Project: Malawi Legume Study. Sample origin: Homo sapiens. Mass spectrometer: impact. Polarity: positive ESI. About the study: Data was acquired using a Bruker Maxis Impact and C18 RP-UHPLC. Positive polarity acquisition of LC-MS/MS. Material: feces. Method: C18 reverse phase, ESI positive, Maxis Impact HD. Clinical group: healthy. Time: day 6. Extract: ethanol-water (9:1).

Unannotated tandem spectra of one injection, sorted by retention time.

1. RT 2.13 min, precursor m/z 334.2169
121.054 | 23; 147.043 | 100; 149.061 | 81;
168.041 | 17; 172.108 | 19; 178.006 | 26;
188.175 | 31; 189.178 | 17; 204.020 | 21;
204.101 | 70; 211.036 | 19; 229.128 | 21;
243.007 | 23; 262.023 | 27; 296.102 | 21;
317.187 | 57; 318.185 | 27; 319.193 | 19

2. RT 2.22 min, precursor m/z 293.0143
84.052 | 7; 108.045 | 10; 116.074 | 7;
119.043 | 8; 128.107 | 8; 134.015 | 9;
143.114 | 7; 151.116 | 9; 175.023 | 7;
200.073 | 7; 235.133 | 6; 236.018 | 10;
266.042 | 10; 269.146 | 7; 271.031 | 6;
272.029 | 8; 274.163 | 8; 293.010 | 100

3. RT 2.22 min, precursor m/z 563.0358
176.104 | 9; 244.998 | 11; 274.060 | 10;
281.939 | 10; 289.979 | 9; 290.012 | 9;
293.014 | 100; 294.011 | 39; 311.037 | 16;
336.947 | 10; 363.006 | 11; 365.001 | 10;
439.179 | 10; 478.556 | 9; 488.088 | 11;
506.747 | 9; 516.274 | 13; 526.123 | 11

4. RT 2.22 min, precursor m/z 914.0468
224.837 | 11; 273.133 | 9; 292.958 | 9;
293.013 | 100; 294.017 | 15; 311.021 | 15;
328.079 | 9; 367.122 | 10; 393.964 | 8;
509.566 | 10; 510.847 | 8; 519.209 | 8;
523.000 | 10; 526.369 | 10; 580.973 | 12;
644.026 | 18; 661.336 | 11; 769.945 | 9

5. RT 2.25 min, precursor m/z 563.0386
166.016 | 5; 177.058 | 5; 204.097 | 5;
227.151 | 5; 234.066 | 5; 253.997 | 5;
272.033 | 5; 292.976 | 9; 293.014 | 100;
294.018 | 6; 295.011 | 10; 311.029 | 13;
327.000 | 8; 421.993 | 5; 434.867 | 5;
446.087 | 7; 538.579 | 6; 560.652 | 5

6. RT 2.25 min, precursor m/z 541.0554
132.106 | 10; 136.074 | 14; 156.014 | 40;
157.017 | 10; 181.100 | 9; 263.139 | 10;
264.027 | 9; 271.031 | 100; 272.033 | 17;
273.029 | 21; 290.051 | 8; 293.011 | 10;
329.052 | 9; 344.986 | 11; 347.951 | 9;
380.052 | 9; 419.421 | 8; 441.290 | 10

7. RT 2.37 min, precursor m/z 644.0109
232.794 | 6; 266.942 | 6; 272.934 | 5;
291.922 | 5; 419.078 | 7; 420.294 | 5;
465.700 | 5; 471.168 | 7; 520.025 | 6;
531.455 | 5; 547.551 | 6; 553.091 | 6;
595.803 | 5; 602.013 | 14; 640.987 | 7;
641.026 | 7; 641.496 | 11; 644.011 | 100

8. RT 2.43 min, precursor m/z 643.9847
84.955 | 28; 143.114 | 26; 169.100 | 25;
228.060 | 28; 233.014 | 28; 245.163 | 28;
256.065 | 27; 375.969 | 24; 422.103 | 26;
428.218 | 27; 530.136 | 27; 557.614 | 24;
561.037 | 28; 565.589 | 29; 602.022 | 29;
604.021 | 41; 617.225 | 25; 641.000 | 100

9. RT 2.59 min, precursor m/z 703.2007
162.055 | 100; 190.047 | 37; 192.052 | 6;
204.082 | 7; 208.060 | 21; 224.069 | 6;
270.076 | 10; 316.081 | 13; 317.086 | 8;
352.101 | 13; 464.045 | 6; 494.055 | 7;
548.123 | 6; 585.305 | 6; 644.011 | 32;
645.006 | 9; 668.167 | 6; 703.200 | 24

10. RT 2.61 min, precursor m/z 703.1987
126.097 | 10; 162.025 | 9; 162.055 | 100;
163.058 | 23; 190.048 | 24; 208.061 | 14;
255.009 | 9; 270.074 | 15; 316.082 | 14;
334.102 | 10; 352.096 | 11; 353.089 | 12;
366.972 | 10; 597.687 | 10; 622.029 | 21;
644.007 | 59; 645.034 | 10; 703.194 | 59

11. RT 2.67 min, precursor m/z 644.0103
183.045 | 5; 232.924 | 5; 244.884 | 8;
320.039 | 7; 383.944 | 6; 404.978 | 6;
419.874 | 5; 455.217 | 7; 471.086 | 5;
511.100 | 5; 543.249 | 5; 557.502 | 6;
601.764 | 5; 602.035 | 10; 641.005 | 21;
641.225 | 5; 641.513 | 6; 644.017 | 100

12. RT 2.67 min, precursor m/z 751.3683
126.055 | 14; 138.053 | 41; 144.067 | 17;
168.064 | 40; 169.074 | 12; 171.112 | 17;
181.098 | 10; 186.078 | 25; 204.082 | 44;
211.109 | 11; 211.755 | 11; 236.991 | 11;
366.140 | 100; 367.141 | 14; 545.294 | 27;
589.307 | 13; 589.836 | 11; 675.793 | 12

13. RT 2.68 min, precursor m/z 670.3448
126.055 | 25; 138.055 | 19; 144.065 | 14;
162.054 | 6; 168.065 | 22; 171.113 | 6;
181.083 | 4; 186.075 | 24; 199.183 | 4;
204.086 | 100; 205.092 | 15; 206.089 | 10;
216.102 | 4; 312.197 | 6; 545.288 | 19;
589.812 | 5; 622.029 | 17; 668.378 | 5

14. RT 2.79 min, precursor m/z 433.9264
86.095 | 7; 119.047 | 12; 121.005 | 6;
126.055 | 8; 140.063 | 7; 147.044 | 94;
203.117 | 6; 204.102 | 100; 235.086 | 6;
244.142 | 6; 256.060 | 8; 274.196 | 6;
275.174 | 23; 292.207 | 74; 396.228 | 21;
408.968 | 6; 417.242 | 9; 423.679 | 7

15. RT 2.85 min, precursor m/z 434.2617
86.097 | 5; 119.048 | 22; 147.044 | 100;
203.119 | 8; 204.102 | 76; 218.118 | 11;
221.128 | 9; 274.190 | 14; 275.174 | 18;
292.203 | 67; 348.117 | 5

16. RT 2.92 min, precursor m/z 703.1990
146.056 | 9; 162.054 | 100; 163.058 | 13;
180.896 | 9; 190.047 | 41; 192.063 | 10;
208.061 | 20; 257.016 | 10; 263.004 | 13;
334.095 | 26; 352.109 | 13; 376.122 | 12;
498.253 | 9; 541.137 | 14; 570.118 | 11;
644.016 | 39; 663.079 | 10; 703.198 | 56

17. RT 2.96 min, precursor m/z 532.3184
116.070 | 10; 183.149 | 10; 211.143 | 15;
212.137 | 10; 213.123 | 15; 214.126 | 10;
310.180 | 54; 334.097 | 8; 350.059 | 9;
403.250 | 9; 426.267 | 14; 427.247 | 18;
431.238 | 8; 474.785 | 12; 475.776 | 23;
476.263 | 23; 516.328 | 8; 532.318 | 100

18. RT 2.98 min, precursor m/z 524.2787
128.107 | 22; 145.031 | 18; 147.042 | 21;
177.054 | 58; 178.062 | 32; 212.973 | 7;
265.155 | 8; 265.181 | 7; 266.162 | 10;
275.174 | 8; 345.116 | 12; 347.094 | 7;
378.241 | 12; 440.918 | 9; 441.208 | 23;
442.207 | 12; 468.787 | 8; 524.276 | 100

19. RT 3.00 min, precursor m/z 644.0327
145.047 | 38; 203.118 | 39; 213.035 | 41;
227.137 | 39; 266.929 | 57; 280.745 | 51;
322.064 | 36; 337.113 | 100; 352.070 | 38;
364.066 | 38; 496.919 | 38; 532.284 | 38;
540.003 | 38; 550.565 | 58; 640.920 | 47;
641.003 | 54; 641.510 | 69; 642.384 | 49

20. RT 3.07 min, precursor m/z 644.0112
140.073 | 5; 162.058 | 7; 223.154 | 9;
246.106 | 7; 309.083 | 6; 312.187 | 5;
317.175 | 6; 501.306 | 7; 539.555 | 7;
548.121 | 7; 566.038 | 6; 581.166 | 6;
582.029 | 9; 595.118 | 8; 602.028 | 8;
625.615 | 7; 640.994 | 17; 644.011 | 100

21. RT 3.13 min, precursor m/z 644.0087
145.054 | 10; 175.070 | 8; 208.033 | 9;
292.198 | 7; 313.079 | 10; 331.958 | 9;
358.062 | 7; 491.816 | 10; 509.607 | 10;
511.673 | 8; 530.250 | 8; 564.256 | 9;
572.947 | 7; 587.006 | 7; 602.018 | 16;
604.035 | 7; 642.008 | 10; 644.008 | 100

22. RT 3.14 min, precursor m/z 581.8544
147.042 | 12; 177.057 | 16; 183.153 | 19;
211.144 | 29; 212.982 | 13; 273.011 | 11;
314.067 | 14; 369.708 | 19; 403.241 | 16;
409.233 | 19; 413.984 | 16; 494.000 | 15;
525.316 | 12; 561.160 | 14; 578.795 | 12;
579.343 | 25; 580.311 | 15; 581.862 | 100

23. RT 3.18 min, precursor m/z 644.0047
192.121 | 7; 223.155 | 9; 228.168 | 8;
299.679 | 7; 326.108 | 7; 332.093 | 9;
337.104 | 8; 363.023 | 9; 379.100 | 7;
443.195 | 8; 472.261 | 10; 557.944 | 9;
582.862 | 9; 590.378 | 9; 602.026 | 12;
640.997 | 13; 642.377 | 8; 644.008 | 100

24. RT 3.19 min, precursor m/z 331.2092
95.044 | 1; 122.026 | 1; 133.086 | 2;
149.060 | 16; 150.060 | 2; 171.113 | 2;
198.056 | 2; 207.125 | 1; 246.942 | 2;
251.199 | 1; 254.206 | 2; 265.060 | 1;
293.103 | 1; 306.922 | 2; 315.158 | 1;
322.179 | 2; 329.193 | 10; 331.209 | 100

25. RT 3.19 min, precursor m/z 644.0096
161.060 | 6; 162.049 | 8; 177.055 | 7;
183.004 | 7; 211.131 | 8; 233.074 | 7;
251.937 | 8; 256.096 | 8; 273.112 | 6;
378.043 | 7; 500.570 | 7; 523.651 | 7;
548.513 | 7; 602.024 | 9; 622.021 | 8;
641.003 | 15; 641.507 | 7; 644.006 | 100

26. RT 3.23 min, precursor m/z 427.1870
144.989 | 8; 145.026 | 33; 159.093 | 8;
163.038 | 34; 177.054 | 100; 178.055 | 20;
188.110 | 11; 251.137 | 43; 252.142 | 11;
265.153 | 83; 266.157 | 19; 277.111 | 11;
302.133 | 8; 339.001 | 9; 358.216 | 9;
392.106 | 10; 418.722 | 8; 427.190 | 54

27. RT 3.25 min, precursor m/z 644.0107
86.087 | 7; 145.027 | 7; 177.052 | 11;
251.984 | 8; 309.165 | 7; 311.930 | 7;
341.174 | 8; 356.091 | 7; 373.084 | 8;
418.154 | 7; 486.459 | 7; 500.305 | 7;
520.491 | 7; 539.152 | 9; 547.174 | 9;
564.488 | 7; 625.261 | 10; 644.013 | 100

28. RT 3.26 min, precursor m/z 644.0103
95.959 | 8; 136.080 | 8; 168.037 | 6;
168.088 | 7; 204.089 | 11; 362.052 | 7;
365.933 | 8; 382.920 | 7; 463.045 | 6;
473.205 | 7; 479.094 | 7; 495.708 | 7;
504.031 | 7; 615.980 | 6; 622.041 | 7;
640.875 | 8; 640.994 | 8; 644.011 | 100

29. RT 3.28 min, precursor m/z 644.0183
83.061 | 58; 136.103 | 55; 147.041 | 58;
161.017 | 53; 162.054 | 85; 255.097 | 56;
290.327 | 55; 326.333 | 56; 333.180 | 56;
334.107 | 58; 358.205 | 60; 509.104 | 60;
550.160 | 55; 640.998 | 100; 641.267 | 60;
641.503 | 56; 642.281 | 76; 642.330 | 76

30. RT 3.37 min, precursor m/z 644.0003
156.080 | 38; 165.090 | 33; 167.969 | 35;
176.054 | 32; 200.082 | 33; 208.107 | 36;
212.921 | 30; 261.140 | 29; 384.415 | 28;
399.937 | 30; 500.947 | 28; 545.142 | 33;
546.630 | 44; 602.021 | 46; 622.025 | 48;
624.218 | 32; 640.998 | 100; 641.341 | 47

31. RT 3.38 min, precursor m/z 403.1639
101.069 | 4; 115.071 | 4; 127.043 | 4;
181.192 | 7; 219.029 | 4; 224.135 | 4;
254.924 | 4; 274.126 | 4; 311.971 | 5;
350.038 | 5; 355.113 | 4; 358.099 | 4;
372.004 | 4; 377.994 | 4; 381.997 | 6;
385.192 | 4; 386.212 | 5; 403.164 | 100

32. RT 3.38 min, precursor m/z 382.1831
97.993 | 4; 115.084 | 4; 119.047 | 5;
120.082 | 5; 124.042 | 4; 147.044 | 100;
159.087 | 4; 167.938 | 4; 218.122 | 7;
235.101 | 5; 235.143 | 61; 236.141 | 8;
249.936 | 5; 252.900 | 4; 262.046 | 5;
290.013 | 4; 369.007 | 4

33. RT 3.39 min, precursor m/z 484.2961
126.050 | 8; 133.102 | 7; 136.948 | 8;
141.073 | 7; 156.075 | 11; 170.091 | 9;
287.065 | 10; 306.141 | 7; 344.118 | 7;
360.252 | 8; 391.223 | 8; 410.497 | 8;
418.224 | 7; 428.156 | 9; 438.301 | 13;
481.253 | 11; 482.285 | 16; 484.303 | 100

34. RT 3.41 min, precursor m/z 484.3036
86.096 | 12; 110.068 | 12; 135.025 | 8;
143.123 | 10; 149.059 | 14; 156.073 | 26;
167.060 | 9; 188.988 | 9; 210.832 | 8;
337.106 | 15; 359.262 | 10; 391.246 | 10;
396.900 | 11; 434.501 | 10; 438.302 | 12;
449.255 | 9; 463.156 | 14; 484.300 | 100

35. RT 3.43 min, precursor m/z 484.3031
110.071 | 10; 127.045 | 9; 134.033 | 9;
140.069 | 8; 145.033 | 8; 177.051 | 12;
189.141 | 8; 237.114 | 10; 254.112 | 12;
287.196 | 9; 351.119 | 8; 372.139 | 8;
410.271 | 13; 420.276 | 12; 428.252 | 8;
459.275 | 8; 479.668 | 9; 484.302 | 100

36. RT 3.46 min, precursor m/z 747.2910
138.061 | 5; 147.045 | 6; 174.047 | 5;
205.069 | 5; 292.067 | 6; 294.989 | 6;
309.085 | 9; 333.246 | 7; 408.189 | 6;
426.153 | 6; 433.174 | 100; 434.175 | 20;
435.185 | 8; 483.285 | 8; 619.457 | 5;
621.445 | 6; 622.027 | 6; 629.651 | 6

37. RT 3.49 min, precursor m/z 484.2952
86.099 | 7; 110.070 | 5; 117.072 | 6;
126.108 | 7; 146.029 | 8; 156.073 | 7;
177.058 | 10; 178.144 | 7; 206.157 | 6;
263.124 | 7; 334.192 | 7; 379.185 | 5;
382.140 | 7; 438.296 | 7; 444.059 | 6;
466.294 | 16; 475.290 | 9; 484.302 | 100

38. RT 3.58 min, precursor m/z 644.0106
177.055 | 6; 214.111 | 6; 215.142 | 7;
244.063 | 7; 334.977 | 10; 335.995 | 7;
395.813 | 7; 408.200 | 9; 416.072 | 7;
464.174 | 8; 540.243 | 6; 548.194 | 7;
562.016 | 7; 564.984 | 6; 601.805 | 8;
611.597 | 8; 641.012 | 13; 644.005 | 100

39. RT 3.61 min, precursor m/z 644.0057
110.071 | 13; 248.131 | 10; 303.152 | 13;
332.345 | 11; 369.237 | 11; 420.934 | 9;
451.477 | 16; 452.768 | 9; 463.655 | 10;
464.218 | 9; 594.222 | 10; 602.010 | 10;
622.557 | 9; 627.969 | 10; 640.999 | 31;
641.352 | 9; 641.468 | 9; 644.013 | 100

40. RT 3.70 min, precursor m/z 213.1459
84.958 | 9; 98.029 | 4; 120.089 | 11;
129.978 | 9; 136.010 | 7; 144.001 | 11;
162.014 | 7; 163.013 | 7; 169.981 | 8;
177.163 | 5; 179.106 | 5; 208.150 | 7;
213.144 | 100

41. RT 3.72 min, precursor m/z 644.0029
140.069 | 10; 168.077 | 7; 173.127 | 9;
295.040 | 9; 327.027 | 7; 344.196 | 8;
444.961 | 6; 507.488 | 6; 543.148 | 7;
549.125 | 7; 583.013 | 7; 596.008 | 9;
603.014 | 7; 627.993 | 8; 641.235 | 12;
641.495 | 7; 642.026 | 8; 644.009 | 100

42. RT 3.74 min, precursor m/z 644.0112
178.051 | 9; 195.119 | 8; 197.039 | 12;
221.036 | 8; 250.920 | 7; 263.031 | 10;
332.173 | 8; 334.968 | 9; 384.172 | 9;
404.149 | 8; 436.228 | 8; 441.038 | 8;
518.000 | 9; 525.234 | 9; 537.996 | 11;
542.004 | 9; 641.000 | 17; 644.016 | 100

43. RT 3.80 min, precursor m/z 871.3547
98.060 | 9; 131.086 | 8; 143.086 | 9;
178.062 | 8; 192.072 | 10; 203.005 | 10;
208.061 | 10; 273.098 | 9; 377.948 | 10;
493.292 | 10; 574.164 | 8; 679.214 | 9;
681.693 | 9; 685.018 | 8; 699.488 | 9;
752.765 | 11; 869.325 | 11; 871.354 | 100

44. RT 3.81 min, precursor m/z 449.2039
137.062 | 11; 145.029 | 16; 146.029 | 7;
149.060 | 16; 151.109 | 7; 177.054 | 100;
178.060 | 19; 182.184 | 6; 197.020 | 12;
206.054 | 7; 221.069 | 7; 291.125 | 9;
292.131 | 9; 293.217 | 6; 302.067 | 6;
391.160 | 7; 417.489 | 7; 430.233 | 10

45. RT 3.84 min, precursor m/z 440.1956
84.044 | 6; 145.029 | 45; 146.031 | 12;
149.059 | 9; 177.054 | 100; 178.024 | 7;
178.060 | 7; 201.054 | 7; 263.076 | 20;
265.172 | 8; 292.195 | 7; 323.095 | 14;
340.229 | 5; 363.278 | 6; 366.903 | 6;
393.167 | 5; 422.161 | 11; 438.300 | 6

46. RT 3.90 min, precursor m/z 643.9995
123.113 | 64; 136.076 | 72; 147.041 | 70;
169.142 | 64; 177.052 | 96; 181.053 | 66;
292.019 | 100; 329.883 | 68; 345.000 | 81;
359.175 | 96; 362.019 | 74; 427.130 | 77;
451.336 | 74; 456.062 | 66; 498.264 | 85;
544.128 | 62; 555.372 | 77; 642.181 | 72

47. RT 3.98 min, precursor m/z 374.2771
119.087 | 7; 134.114 | 8; 153.093 | 8;
157.103 | 10; 159.090 | 10; 159.123 | 7;
160.120 | 6; 171.119 | 13; 173.137 | 8;
193.116 | 7; 208.148 | 6; 213.163 | 15;
216.179 | 7; 273.182 | 6; 337.252 | 7;
349.009 | 11; 355.262 | 100; 356.268 | 24

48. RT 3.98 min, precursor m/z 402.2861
99.081 | 9; 123.113 | 8; 155.142 | 33;
164.152 | 13; 180.982 | 9; 219.018 | 9;
232.092 | 8; 237.912 | 10; 239.945 | 8;
277.072 | 8; 306.023 | 8; 340.104 | 13;
351.177 | 10; 357.008 | 14; 379.002 | 11;
382.025 | 12; 400.076 | 8; 402.285 | 100

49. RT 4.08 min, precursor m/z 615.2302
99.044 | 10; 145.030 | 24; 177.053 | 100;
243.939 | 20; 268.926 | 11; 294.932 | 10;
330.085 | 12; 349.293 | 11; 439.192 | 21;
440.174 | 13; 457.331 | 10; 540.010 | 12;
553.158 | 13; 566.184 | 12; 571.247 | 18;
589.278 | 18; 611.692 | 11; 615.221 | 19

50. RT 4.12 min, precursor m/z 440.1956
117.035 | 5; 122.062 | 4; 145.028 | 18;
149.060 | 5; 177.054 | 100; 178.059 | 9;
179.058 | 5; 201.057 | 6; 265.089 | 5;
265.162 | 5; 291.133 | 5; 292.080 | 5;
293.083 | 6; 325.108 | 16; 331.223 | 4;
342.108 | 4; 351.085 | 4; 437.366 | 4

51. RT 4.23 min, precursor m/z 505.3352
97.994 | 7; 101.072 | 7; 133.107 | 10;
147.112 | 13; 156.077 | 10; 159.115 | 11;
163.116 | 7; 252.111 | 7; 257.203 | 9;
258.113 | 7; 316.098 | 7; 324.902 | 7;
329.186 | 8; 370.236 | 10; 389.272 | 11;
427.100 | 7; 490.874 | 9; 505.339 | 100

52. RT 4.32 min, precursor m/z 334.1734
86.096 | 18; 105.044 | 12; 113.095 | 13;
149.057 | 100; 150.061 | 25; 159.126 | 18;
171.118 | 13; 190.994 | 16; 239.154 | 13;
246.156 | 13; 279.320 | 13; 281.224 | 13;
292.907 | 19; 296.256 | 14; 297.140 | 13;
297.215 | 15; 320.992 | 16; 331.217 | 13

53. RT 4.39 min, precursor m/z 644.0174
113.005 | 7; 171.152 | 8; 177.050 | 7;
221.017 | 8; 276.061 | 8; 340.035 | 7;
417.654 | 10; 467.237 | 10; 481.177 | 7;
493.553 | 10; 502.571 | 13; 523.877 | 7;
571.021 | 8; 586.970 | 7; 591.159 | 8;
615.001 | 7; 624.327 | 8; 644.008 | 100

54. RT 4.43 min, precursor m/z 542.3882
149.130 | 4; 444.422 | 89; 445.426 | 19;
446.421 | 5; 446.456 | 4; 462.435 | 9;
542.387 | 100

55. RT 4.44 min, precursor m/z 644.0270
103.056 | 56; 145.026 | 44; 251.960 | 47;
256.143 | 48; 266.905 | 42; 292.188 | 59;
307.098 | 45; 317.068 | 44; 339.218 | 56;
345.140 | 45; 351.078 | 50; 466.116 | 58;
469.221 | 59; 488.990 | 42; 512.023 | 48;
540.209 | 50; 596.101 | 56; 622.019 | 100

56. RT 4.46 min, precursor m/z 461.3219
136.010 | 4; 140.981 | 4; 148.059 | 7;
157.012 | 4; 174.053 | 4; 192.887 | 5;
211.131 | 4; 257.064 | 5; 297.045 | 6;
337.008 | 7; 341.098 | 4; 350.337 | 4;
370.274 | 5; 374.685 | 4; 403.180 | 5;
417.253 | 4; 444.445 | 6; 461.319 | 100

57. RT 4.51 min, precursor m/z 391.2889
133.100 | 8; 148.121 | 8; 157.103 | 13;
159.117 | 22; 185.136 | 7; 245.153 | 14;
245.941 | 8; 265.206 | 7; 266.202 | 7;
271.854 | 8; 314.076 | 9; 335.238 | 22;
353.253 | 21; 354.250 | 22; 355.270 | 9;
371.254 | 100; 372.262 | 32; 373.269 | 21

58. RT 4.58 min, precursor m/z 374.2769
145.101 | 5; 159.117 | 7; 171.117 | 4;
185.132 | 4; 199.149 | 6; 213.163 | 6;
239.180 | 9; 245.154 | 7; 254.204 | 6;
337.251 | 6; 355.263 | 100; 356.266 | 31;
357.269 | 4; 374.277 | 13

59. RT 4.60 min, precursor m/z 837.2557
183.093 | 4; 256.034 | 5; 337.255 | 5;
355.264 | 30; 356.259 | 4; 373.271 | 23;
426.327 | 11; 431.278 | 100; 432.275 | 22;
433.279 | 6; 449.284 | 11; 534.189 | 4;
633.703 | 5; 817.574 | 7; 818.594 | 5;
819.580 | 5; 837.259 | 34

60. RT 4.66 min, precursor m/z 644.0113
110.057 | 8; 177.053 | 8; 191.959 | 7;
203.043 | 8; 209.127 | 8; 262.042 | 7;
307.200 | 9; 310.030 | 8; 331.206 | 11;
369.711 | 8; 407.089 | 8; 461.051 | 8;
490.318 | 9; 545.049 | 10; 585.037 | 10;
614.230 | 9; 641.019 | 8; 644.012 | 100
